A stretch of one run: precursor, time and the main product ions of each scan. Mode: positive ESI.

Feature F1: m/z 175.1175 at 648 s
132.0690 | 100.0 / 131.0594 | 43.5 / 98.9722 | 26.4 / 145.0744 | 18.4 / 133.0699 | 17.0 / 142.9532 | 9.6 / 132.9525 | 9.0 / 134.9562 | 6.4 /
116.9807 | 5.7 / 158.0818 | 5.6 / 146.0822 | 5.4 / 116.9671 | 5.4 / 159.0965 | 4.3 / 134.0966 | 4.2 / 143.9335 | 3.9 / 128.9636 | 3.7 /
92.0568 | 3.6 / 89.9491 | 3.5 / 120.0633 | 3.5 / 74.0004 | 3.4 / 110.9458 | 3.3 / 114.9465 | 3.3

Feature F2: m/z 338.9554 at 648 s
256.9655 | 100.0 / 292.9886 | 80.6 / 116.9839 | 60.6 / 274.9759 | 56.6 / 98.9743 | 40.9 / 237.0165 | 24.9 / 214.9548 | 24.0 / 213.0131 | 20.6 /
173.9474 | 19.1 / 233.0056 | 18.2 / 258.9388 | 17.8 / 130.0221 | 16.9 / 232.9535 | 16.6 / 172.9570 | 16.3 / 252.8788 | 16.0 / 226.9429 | 15.4 /
295.8714 | 15.4 / 175.0346 | 15.1 / 221.9392 | 15.1 / 239.8824 | 15.1 / 250.9030 | 15.1 / 277.0097 | 15.1

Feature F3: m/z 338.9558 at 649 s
256.9637 | 100.0 / 274.9769 | 59.3 / 98.9737 | 58.1 / 292.9883 | 46.5 / 257.9701 | 25.7 / 232.9691 | 24.2 / 214.9483 | 23.9 / 264.8602 | 22.0 /
54.9533 | 19.3 / 190.9503 | 17.7 / 213.0162 | 17.1 / 116.9831 | 16.8 / 313.3902 | 16.8 / 275.9256 | 16.5 / 240.9709 | 16.2 / 142.9926 | 15.9 /
293.9760 | 15.9 / 172.9443 | 15.6 / 234.9783 | 15.3 / 258.9932 | 15.3 / 301.1521 | 15.0 / 240.9925 | 14.7

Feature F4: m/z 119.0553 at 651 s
92.0495 | 100.0 / 98.9669 | 58.8 / 102.0592 | 48.2 / 68.0401 | 45.9 / 92.8695 | 44.7 / 107.0716 | 23.5

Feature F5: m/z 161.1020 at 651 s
132.0695 | 100.0 / 131.0620 | 60.3 / 145.0782 | 53.6 / 146.0823 | 32.2 / 133.0763 | 22.8 / 98.9743 | 20.6 / 104.0487 | 18.6 / 110.0616 | 16.7 /
119.9707 | 15.0 / 138.0004 | 15.0 / 78.9070 | 14.4 / 114.9081 | 14.4 / 119.9440 | 14.4 / 83.9236 | 14.2 / 99.9783 | 14.2 / 104.9947 | 14.2 /
91.0559 | 13.9 / 121.0189 | 13.9 / 122.0186 | 13.9 / 116.9809 | 13.1 / 120.0638 | 13.1 / 121.9583 | 11.7

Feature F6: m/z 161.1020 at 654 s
161.1055 | 100.0 / 132.0673 | 87.2 / 131.0600 | 35.2 / 145.0762 | 28.1 / 98.9722 | 21.2 / 143.8558 | 18.5 / 68.9883 | 15.5 / 146.0840 | 14.8 /
117.0089 | 13.3 / 145.0019 | 13.3 / 132.1030 | 12.6 / 116.9831 | 12.3 / 118.9660 | 11.1 / 120.0224 | 11.1 / 147.0879 | 10.6 / 117.0777 | 10.3 /
119.0289 | 10.3 / 133.0807 | 10.3 / 102.9713 | 9.9 / 121.9693 | 9.6 / 144.0958 | 8.9 / 138.9880 | 8.1

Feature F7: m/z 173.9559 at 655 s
132.0687 | 100.0 / 131.0612 | 26.6 / 133.0720 | 14.6 / 145.0770 | 13.2 / 132.9585 | 7.6 / 146.0792 | 6.9 / 119.0562 | 5.5 / 104.0510 | 4.6 /
158.0853 | 4.5 / 142.9545 | 4.3 / 114.9466 | 4.0 / 154.0864 | 3.3 / 98.9793 | 3.3 / 110.8893 | 3.1 / 83.9637 | 2.9 / 113.0547 | 2.8 /
100.1245 | 2.8 / 120.0639 | 2.7 / 113.8936 | 2.7 / 87.0902 | 2.5 / 151.0308 | 2.4 / 159.1532 | 2.4

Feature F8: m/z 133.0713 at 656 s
92.0465 | 100.0 / 131.0619 | 65.7 / 118.0516 | 38.4 / 91.0407 | 36.8 / 63.9276 | 23.1 / 104.8628 | 22.3 / 93.0498 | 21.9 / 122.1539 | 20.6 /
118.9704 | 20.2 / 114.9487 | 19.8 / 116.0430 | 17.8 / 54.9917 | 16.5 / 115.9616 | 14.5

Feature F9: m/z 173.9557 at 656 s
132.0680 | 100.0 / 131.0622 | 18.1 / 133.0725 | 15.3 / 145.0763 | 12.9 / 119.0601 | 9.2 / 132.9601 | 8.8 / 146.0789 | 8.0 / 104.0462 | 4.6 /
150.9771 | 3.7 / 142.9492 | 3.6 / 158.0863 | 3.5 / 98.9781 | 3.4 / 114.9432 | 3.4 / 116.9782 | 3.0 / 113.9679 | 3.0 / 151.9831 | 2.7 /
155.0407 | 2.7 / 118.8533 | 2.5 / 163.0199 | 2.5 / 48.9132 | 2.5 / 123.8950 | 2.4 / 92.0874 | 2.3

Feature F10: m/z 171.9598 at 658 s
132.0672 | 100.0 / 131.0610 | 42.3 / 142.9520 | 23.1 / 145.0802 | 20.7 / 132.9616 | 17.4 / 114.9518 | 17.2 / 112.9595 | 17.0 / 119.0610 | 12.1 /
151.9723 | 12.1 / 146.0855 | 11.4 / 85.1028 | 11.2 / 118.0502 | 11.2 / 131.9631 | 11.2 / 133.0869 | 11.2 / 58.0581 | 10.8 / 155.9904 | 10.8 /
158.0884 | 10.6 / 131.9453 | 10.2 / 140.9568 | 10.0 / 133.9401 | 9.8 / 119.0332 | 9.4 / 150.9740 | 9.4

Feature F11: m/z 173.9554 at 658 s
132.0686 | 100.0 / 131.0616 | 28.0 / 145.0776 | 18.3 / 119.0612 | 15.0 / 133.0728 | 12.7 / 142.9569 | 12.5 / 132.9590 | 8.6 / 98.9725 | 6.0 /
104.0485 | 4.4 / 114.9461 | 4.0 / 146.0830 | 4.0 / 159.1007 | 3.7 / 131.9716 | 3.2 / 157.9751 | 2.8 / 148.0841 | 2.5 / 133.9263 | 2.4 /
120.0673 | 2.2 / 160.0299 | 2.1 / 118.0740 | 2.1 / 81.9369 | 2.0 / 131.9327 | 2.0 / 151.8579 | 2.0

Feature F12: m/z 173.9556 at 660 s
132.0686 | 100.0 / 131.0602 | 32.6 / 145.0767 | 16.7 / 133.0729 | 16.6 / 119.0592 | 10.3 / 132.9585 | 5.7 / 98.9780 | 5.3 / 146.0829 | 5.1 /
150.9701 | 4.8 / 142.9524 | 4.5 / 157.0809 | 3.0 / 159.0888 | 3.0 / 158.0847 | 2.9 / 90.8989 | 2.4 / 145.1217 | 2.4 / 134.9570 | 2.3 /
120.0627 | 2.1 / 108.9566 | 2.1 / 98.1023 | 2.0 / 92.0498 | 2.0 / 104.0563 | 2.0 / 112.9574 | 2.0

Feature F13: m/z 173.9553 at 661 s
132.0690 | 100.0 / 131.0598 | 40.9 / 145.0754 | 16.2 / 133.0714 | 9.5 / 119.0589 | 8.2 / 146.0817 | 5.5 / 132.9607 | 5.4 / 114.9476 | 5.4 /
142.9529 | 5.3 / 98.9736 | 4.3 / 147.0889 | 3.8 / 133.9616 | 3.0 / 158.0842 | 3.0 / 150.9705 | 2.2 / 131.0014 | 1.9 / 155.9732 | 1.8 /
62.0071 | 1.7 / 138.0519 | 1.6 / 144.9457 | 1.6 / 112.9785 | 1.5 / 141.9839 | 1.5 / 69.0661 | 1.5

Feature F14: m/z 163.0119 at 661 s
132.0697 | 100.0 / 145.0754 | 48.8 / 102.9967 | 27.7 / 161.1094 | 25.0 / 133.0669 | 21.7 / 131.0582 | 21.3 / 121.0118 | 17.2 / 102.0091 | 15.0 /
146.0976 | 13.4 / 146.0799 | 13.2 / 153.0217 | 12.8 / 142.8739 | 12.3 / 146.0242 | 12.3 / 104.0579 | 12.1 / 75.8856 | 11.6 / 160.8790 | 11.4 /
122.9950 | 11.2 / 85.0479 | 10.5 / 120.0509 | 10.3 / 142.0360 | 10.3 / 145.0075 | 10.1 / 132.9891 | 9.8

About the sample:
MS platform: impact
Preparation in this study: Sea surface water extracted on C18 or carbon solid phase; aerosol collected as sea spray; injections of 5-20 uL; reversed-phase LC on Bruker maXis Impact QTOF.
Extract: aerosol headspace collection
Method: injection 10 uL
Material: sea spray aerosol
Dataset: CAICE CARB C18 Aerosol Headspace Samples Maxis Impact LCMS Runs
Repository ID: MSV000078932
